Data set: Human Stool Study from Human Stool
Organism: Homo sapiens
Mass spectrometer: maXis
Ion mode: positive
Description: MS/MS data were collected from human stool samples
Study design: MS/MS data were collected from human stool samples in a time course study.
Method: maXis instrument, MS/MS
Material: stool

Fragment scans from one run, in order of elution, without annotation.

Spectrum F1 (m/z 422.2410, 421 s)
strong (>30%): 130.0636 168.0996 180.0990
medium (5-30%): 108.0802 131.0662 166.0823 286.0232 293.1815 295.1404
weak (<5%): 150.0894 169.1030 181.1031 275.1720 296.1433

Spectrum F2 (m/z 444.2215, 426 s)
strong (>30%): 108.0449 137.0680 145.0976 148.0699 169.0987 202.0831 270.1083 315.1611 319.1868 444.2204
medium (5-30%): 99.0542 161.0947 241.1539 426.2278

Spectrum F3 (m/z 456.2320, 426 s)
strong (>30%): 303.1913
medium (5-30%): 147.0779 148.0814 149.0938 159.0782 161.0929 165.0890 173.0934 175.1083 187.1099 189.1239 257.1857 285.1793 304.1950

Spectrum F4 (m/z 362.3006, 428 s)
strong (>30%): 270.2389 362.3007
medium (5-30%): 91.0537 119.0839 231.0977 242.2133 271.2421 301.1793
weak (<5%): 141.1038 151.0778 170.0871 171.0991 208.2022 299.1184

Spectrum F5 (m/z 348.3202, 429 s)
strong (>30%): 119.0830 218.0751 231.1001 256.2594 257.2601 348.3223
medium (5-30%): 109.1001 135.1169 147.0647 149.0630 158.0523 161.0541 165.0874 231.1311

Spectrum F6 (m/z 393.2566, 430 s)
strong (>30%): 391.2370 393.2555
medium (5-30%): 109.0978 113.0584 121.0983 131.0834 133.0984 149.0933 155.0665 159.0756 159.1155 215.1808 249.0640 355.2567

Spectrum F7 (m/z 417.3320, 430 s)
strong (>30%): 159.1133 161.1295 273.2175 294.1290 295.1424
medium (5-30%): 133.1053 147.1158 173.1353 199.1426 213.1606 222.0754 243.1150 255.2089 274.2225

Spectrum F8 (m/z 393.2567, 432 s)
strong (>30%): 393.2568
medium (5-30%): 124.0480 130.0652 149.0912 155.0676 201.1243 213.1632 247.1232 263.1580 267.0735 331.2333 333.2374 355.2564 376.1202

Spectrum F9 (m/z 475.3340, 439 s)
strong (>30%): 159.1131 161.1292 201.1628 475.3305
medium (5-30%): 121.0981 145.0958 149.0958 165.0879 185.1315 189.1234 189.1577 243.1674 411.3157 473.3053

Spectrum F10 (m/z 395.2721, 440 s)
strong (>30%): 393.2581 395.2724
medium (5-30%): 119.0825 123.1104 133.0623 147.1140 155.0642 159.1154 167.0883 173.0939 183.1136 213.1653 217.0847 223.1251

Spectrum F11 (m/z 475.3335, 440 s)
strong (>30%): 149.0963 475.3302
medium (5-30%): 119.0823 147.1135 159.1149 165.0887 189.1278 201.1556 205.1556 213.1528 221.1512 237.1484 473.2717 473.3107

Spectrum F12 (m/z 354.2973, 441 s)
strong (>30%): 236.2343
medium (5-30%): 93.0669 107.0831 121.0983 135.1125 137.1293 145.0979 149.1284 161.1293 175.1445 213.1122 232.1549 278.2403 337.2314
